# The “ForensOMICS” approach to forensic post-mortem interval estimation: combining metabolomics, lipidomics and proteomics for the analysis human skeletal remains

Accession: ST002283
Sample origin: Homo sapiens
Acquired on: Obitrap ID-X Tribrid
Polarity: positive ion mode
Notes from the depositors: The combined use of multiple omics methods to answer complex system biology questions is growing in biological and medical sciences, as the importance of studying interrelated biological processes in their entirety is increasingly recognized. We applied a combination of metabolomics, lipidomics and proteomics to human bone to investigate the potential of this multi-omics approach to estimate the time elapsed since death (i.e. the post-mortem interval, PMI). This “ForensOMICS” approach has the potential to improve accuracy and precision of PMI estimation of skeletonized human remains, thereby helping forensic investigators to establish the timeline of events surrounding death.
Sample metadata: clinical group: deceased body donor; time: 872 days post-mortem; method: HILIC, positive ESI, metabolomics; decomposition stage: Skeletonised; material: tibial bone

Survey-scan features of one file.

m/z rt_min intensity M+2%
313.2367 2.60 6.4e5 -
293.2106 2.61 4.4e6 -
434.3262 2.61 2.0e6 -
226.1433 2.61 2.0e6 -
356.3157 2.61 1.9e6 -
469.3996 2.61 1.4e6 -
228.1589 2.61 1.2e6 -
448.3418 2.61 1.1e6 -
246.1695 2.61 9.9e5 -
605.4876 2.61 9.3e5 -
414.2848 2.61 8.7e5 -
602.4404 2.61 8.7e5 -
462.3576 2.61 8.4e5 -
331.2473 2.61 7.7e5 -
618.4351 2.61 7.6e5 -
208.1328 2.61 7.5e5 -
610.5028 2.61 7.1e5 -
322.2007 2.61 7.0e5 -
382.2954 2.61 6.7e5 -
351.2163 2.61 6.4e5 -
604.4561 2.62 6.4e6 10
230.1172 2.62 9.5e5 -
173.4590 2.62 8.5e5 -
482.3836 2.62 7.8e5 -
354.3001 2.62 7.6e5 -
385.2699 2.62 7.5e5 -
393.3114 2.62 6.9e5 -
308.2215 2.64 9.2e7 2
195.1225 2.64 1.4e7 -
468.3679 2.64 1.3e7 5
388.2536 2.64 6.2e6 -
239.1486 2.64 6.2e6 2
432.2801 2.64 5.5e6 5
476.3061 2.64 4.9e6 6
344.2278 2.64 4.3e6 -
520.3322 2.64 3.9e6 4
564.3583 2.64 3.1e6 -
283.1747 2.64 2.9e6 -
608.3846 2.64 2.2e6 -
292.2268 2.64 2.2e6 -
327.2009 2.64 2.0e6 -
340.2845 2.64 2.0e6 -
652.4108 2.64 1.7e6 -
428.3367 2.64 1.6e6 -
696.4367 2.64 1.5e6 -
349.1833 2.64 1.4e6 -
406.2952 2.64 1.4e6 -
398.2900 2.64 1.4e6 -
133.0857 2.64 1.4e6 -
217.1044 2.64 1.4e6 -
393.2100 2.64 1.4e6 -
420.3108 2.64 1.3e6 -
437.2358 2.64 1.3e6 -
481.2618 2.64 1.1e6 -
261.1306 2.64 9.8e5 -
305.1568 2.64 9.5e5 -
160.1694 2.64 8.8e5 -
740.4632 2.64 8.2e5 -
371.2278 2.64 8.0e5 -
392.2796 2.64 7.6e5 -
525.2877 2.64 7.2e5 -
177.1119 2.64 6.9e5 -
278.2110 2.65 1.1e6 -
372.3110 2.65 7.2e5 -
300.2892 2.66 6.1e7 2
166.0860 2.66 7.1e5 -
437.3005 2.69 4.8e6 4
298.2736 2.69 3.7e6 -
454.3524 2.69 2.8e6 4
130.1588 2.69 2.5e6 -
484.3627 2.69 2.1e6 -
306.2059 2.69 1.3e6 -
294.2058 2.69 8.2e5 -
230.2110 2.69 6.8e5 -
440.3366 2.69 3.0e6 -
286.2735 2.69 1.0e6 -
489.3137 2.69 7.1e5 -
467.3005 2.69 6.8e5 -
264.1953 2.69 6.6e5 -
151.0962 2.70 1.8e6 -
188.2005 2.70 1.1e6 -
126.0547 2.70 9.1e5 -
173.0781 2.70 8.8e5 -
312.2528 2.72 1.2e7 2
280.1902 2.72 2.0e6 -
555.3525 2.72 1.2e6 -
533.3396 2.72 1.1e6 -
511.3264 2.72 9.8e5 -
577.3656 2.72 9.1e5 -
272.2579 2.73 7.4e6 -
198.1274 2.73 9.5e5 -
314.2683 2.75 8.7e6 2
257.2219 2.75 2.1e6 -
481.3630 2.75 1.5e6 -
599.3788 2.75 1.0e6 -
126.0546 2.75 8.9e5 -
497.3579 2.75 8.8e5 -
621.3916 2.76 1.1e6 -
431.3111 2.77 1.9e6 -
409.2695 2.77 1.6e6 -
153.0655 2.78 8.1e5 -
341.2795 2.79 4.3e6 2
252.1589 2.79 2.4e6 -
665.4179 2.80 1.4e6 -
227.1750 2.80 1.3e6 -
643.4048 2.80 1.1e6 -
323.2323 2.80 9.9e5 -
687.4308 2.81 1.1e6 -
500.3576 2.81 1.1e6 -
709.4441 2.81 1.1e6 -
238.1433 2.82 1.9e6 -
216.1954 2.82 1.5e6 -
478.9742 2.82 7.6e5 -
493.6497 2.83 1.0e6 -
731.9590 2.83 6.5e5 -
121.0393 2.84 4.9e6 -
139.0499 2.84 2.8e6 -
243.2062 2.87 1.8e6 -
508.3248 2.87 1.0e6 -
731.4572 2.87 8.5e5 -
310.2371 2.87 8.4e5 -
286.2371 2.88 5.3e6 1
537.6755 2.88 1.4e6 -
523.0002 2.88 1.3e6 -
775.4832 2.88 1.3e6 -
753.4701 2.88 1.2e6 -
552.3509 2.88 1.1e6 -
797.4962 2.88 1.1e6 -
819.5094 2.88 7.5e5 -
314.2684 2.89 1.7e6 -
358.2949 2.90 1.7e6 -
567.0261 2.92 8.2e5 -
130.1588 2.93 2.8e6 -
313.2480 2.95 3.3e6 -
220.1176 2.95 2.6e6 8
124.0391 2.95 9.8e5 -
581.7015 2.95 9.3e5 -
596.3769 2.95 8.1e5 -
611.0519 2.95 7.9e5 -
328.2477 2.96 5.1e6 -
316.2476 2.97 8.6e5 -
316.2840 2.97 8.2e5 -
372.2745 2.97 6.6e5 -
244.2267 3.00 3.3e6 -
145.0968 3.03 6.9e6 -
242.2110 3.03 9.2e5 -
252.1589 3.07 9.0e5 -
243.1335 3.12 1.3e6 -
485.2600 3.12 1.2e6 -
355.2588 3.14 1.2e6 -
323.2323 3.16 2.4e6 3
330.2632 3.17 1.1e7 2
258.2058 3.17 9.9e5 -
302.2320 3.17 1.9e6 -
126.0546 3.20 6.7e5 -
126.0547 3.26 8.5e5 -
115.1227 3.26 7.5e5 -
316.2840 3.28 2.1e6 2
236.1001 3.28 1.4e6 -
178.1335 3.28 1.4e6 -
197.0917 3.28 9.5e5 -
343.2953 3.34 7.0e5 -
330.2634 3.38 3.0e6 2
188.1278 3.38 1.6e6 -
153.1383 3.41 8.5e5 -
130.1587 3.42 8.9e5 -
139.0499 3.49 1.6e7 -
121.0393 3.49 6.8e5 -
283.2123 3.51 1.9e6 -
288.2164 3.56 2.5e6 2
116.0703 3.72 2.3e6 -
211.1437 3.73 7.8e5 -
174.1234 3.75 1.3e6 -
105.0696 3.75 1.1e6 -
126.0546 3.90 6.5e5 -
346.2586 4.01 6.5e6 -
102.1023 4.04 1.6e6 -
130.0860 4.07 2.4e6 -
160.1078 4.12 3.1e7 -
232.1540 4.16 1.2e6 -
143.0813 4.24 7.8e5 -
118.1224 4.39 1.7e6 -
195.0873 4.42 1.9e6 -
187.1438 4.58 4.6e6 -
130.1588 4.58 1.3e6 -
623.4514 4.58 6.9e5 -
260.2215 4.76 9.6e5 -
126.0547 4.81 6.4e5 -
128.0815 4.89 1.1e6 2
130.1587 5.01 1.2e6 -
492.2449 5.10 1.2e6 5
137.0455 5.13 2.0e6 -
130.1588 5.16 1.0e6 -
114.0659 5.21 2.1e6 -
174.1234 5.23 7.6e5 -
160.1329 5.27 2.3e6 -
130.1587 5.31 7.6e5 -
126.0547 5.33 6.7e5 -
121.0645 5.42 4.6e6 -
104.1067 5.49 1.6e7 -
104.1070 5.51 1.2e7 -
130.1588 5.51 1.1e6 -
160.1329 5.60 7.1e5 -
130.1588 5.70 1.5e6 -
615.4542 5.70 1.4e6 -
593.4411 5.70 1.2e6 -
571.4280 5.70 9.9e5 -
579.4253 5.70 6.8e5 -
791.5586 5.70 6.7e5 -
258.2059 5.86 8.7e5 -
637.4673 5.97 1.2e6 -
725.5197 5.97 1.1e6 -
747.5328 5.97 1.0e6 -
659.9823 5.97 9.1e5 -
704.0082 5.97 8.8e5 -
681.9951 5.97 8.7e5 -
769.5455 5.97 7.6e5 -
593.9428 5.97 6.8e5 -
645.4648 5.97 6.7e5 -
130.0972 6.18 8.6e6 -
112.0866 6.19 1.2e6 -
130.1587 6.22 1.4e6 -
659.4803 6.22 1.2e6 -
681.4930 6.22 1.1e6 -
637.9688 6.22 8.9e5 -
726.0211 6.22 8.0e5 -
615.9558 6.22 7.9e5 -
432.2800 6.22 7.5e5 -
623.4514 6.22 7.0e5 -
549.4149 6.22 6.8e5 -
667.4778 6.22 6.4e5 -
703.5064 6.23 1.2e6 -
748.0341 6.23 8.0e5 -
769.5454 6.23 7.9e5 -
601.4384 6.23 7.2e5 -
571.9296 6.23 7.1e5 -
204.1226 6.30 2.4e6 -
130.1587 6.33 1.3e6 -
137.0707 6.41 6.5e5 -
155.0812 6.42 2.8e6 -
168.1129 6.42 7.4e5 -
130.1588 6.46 1.5e6 -
494.8113 6.46 1.3e6 -
725.5193 6.46 9.8e5 -
593.4411 6.46 9.5e5 -
704.0080 6.46 8.3e5 -
747.5324 6.46 7.5e5 -
432.2800 6.46 7.0e5 -
615.4540 6.47 1.2e6 -
637.4672 6.47 1.1e6 -
471.7953 6.47 8.3e5 3
659.9820 6.47 7.4e5 -
623.4514 6.47 6.7e5 -
493.2289 6.52 2.3e6 5
146.1172 6.63 1.7e7 -
137.0706 6.78 7.7e5 -
303.8832 6.80 8.8e5 -
494.8111 6.81 2.3e6 4
471.7951 6.81 1.3e6 3
493.2288 6.84 8.0e6 5
190.1434 6.86 1.7e6 -
130.1588 6.97 9.7e5 -
494.8112 7.00 2.8e6 4
471.7952 7.00 1.5e6 5
112.0502 7.01 1.3e6 -
130.1587 7.03 6.7e5 -
130.1587 7.11 7.8e5 -
190.0495 7.13 7.5e5 -
713.3129 7.29 9.8e5 10
550.2499 7.35 4.2e6 6
116.0815 7.35 9.8e5 -
329.1490 7.40 6.7e5 -
154.0972 7.42 1.5e6 -
370.2448 7.46 6.8e5 -
199.1073 7.48 7.2e5 -
146.0920 7.51 1.6e6 -
141.0655 7.52 2.1e7 -
123.0549 7.52 9.6e6 -
142.0688 7.52 1.5e6 -
713.3129 7.58 2.2e6 11
145.1332 7.66 8.1e5 -
550.2496 7.73 9.8e6 6
572.2315 7.73 8.2e5 6
160.1329 7.73 6.5e5 -
118.0859 7.79 2.9e6 -
101.0594 7.79 7.1e5 -
166.0859 8.10 2.5e6 -
120.0805 8.10 1.5e6 -
132.1016 8.10 1.3e6 -
241.9975 8.11 1.0e6 15
145.1081 8.13 3.6e6 -
290.8467 8.14 1.6e6 30
206.8855 8.14 1.0e6 22
542.7305 8.14 9.6e5 53
122.9242 8.14 7.7e5 -
458.7697 8.14 6.5e5 40
132.1016 8.35 7.7e5 -
202.1546 8.35 7.1e5 18
144.1015 8.37 1.2e8 -
145.1048 8.37 8.2e6 -
287.1961 8.37 1.2e6 -
118.0859 8.45 3.8e7 -
119.0892 8.45 2.0e6 -
118.0859 8.47 3.3e7 -
162.1122 8.65 4.9e6 1
226.9511 8.96 1.4e7 1
430.9135 8.96 5.6e6 3
362.9262 8.96 3.7e6 2
498.9008 8.96 3.6e6 3
566.8877 8.96 3.4e6 3
634.8751 8.96 2.6e6 5
702.8625 8.96 2.4e6 4
770.8498 8.96 2.3e6 4
906.8240 8.96 1.7e6 5
974.8116 8.96 1.4e6 4
158.9638 8.97 3.2e6 1
838.8366 8.97 1.9e6 4
294.9384 8.97 6.8e5 -
940.8180 8.98 6.9e5 -
872.8302 8.98 6.9e5 -
357.1533 8.99 6.6e5 -
202.1295 9.13 1.3e6 -
116.0704 9.15 1.2e6 -
162.1122 9.16 9.7e5 -
130.0860 9.22 6.4e5 -
143.0812 9.55 2.2e6 -
236.1488 9.56 1.2e6 1
126.0547 10.89 6.9e5 -
126.0547 11.21 8.3e5 -
126.0547 11.43 8.7e5 -
126.0547 11.49 9.4e5 -
126.0547 11.73 8.8e5 -
126.0547 11.78 1.1e6 -
202.2274 11.79 1.5e6 1
126.0547 11.89 9.7e5 -
126.0547 11.93 1.2e6 -
126.0547 12.06 1.1e6 -
126.0547 12.16 1.2e6 -
126.0547 12.30 1.1e6 -
126.0547 12.37 1.3e6 -
126.0547 12.54 1.2e6 -
126.0549 12.81 1.0e6 -
126.0547 12.87 1.3e6 -
126.0547 12.97 1.7e6 -
126.0547 13.63 2.0e6 -
143.9965 13.72 1.3e6 -
167.0125 13.72 9.3e5 -
125.9860 13.78 3.9e6 -
126.0547 13.85 1.3e6 -
126.0547 14.05 1.5e6 -
126.0547 14.17 1.6e6 -
125.9860 14.18 2.2e6 -
125.9860 14.40 1.7e6 -
125.9860 14.72 1.5e6 -
125.9860 14.76 1.4e6 -
125.9860 14.85 1.5e6 -
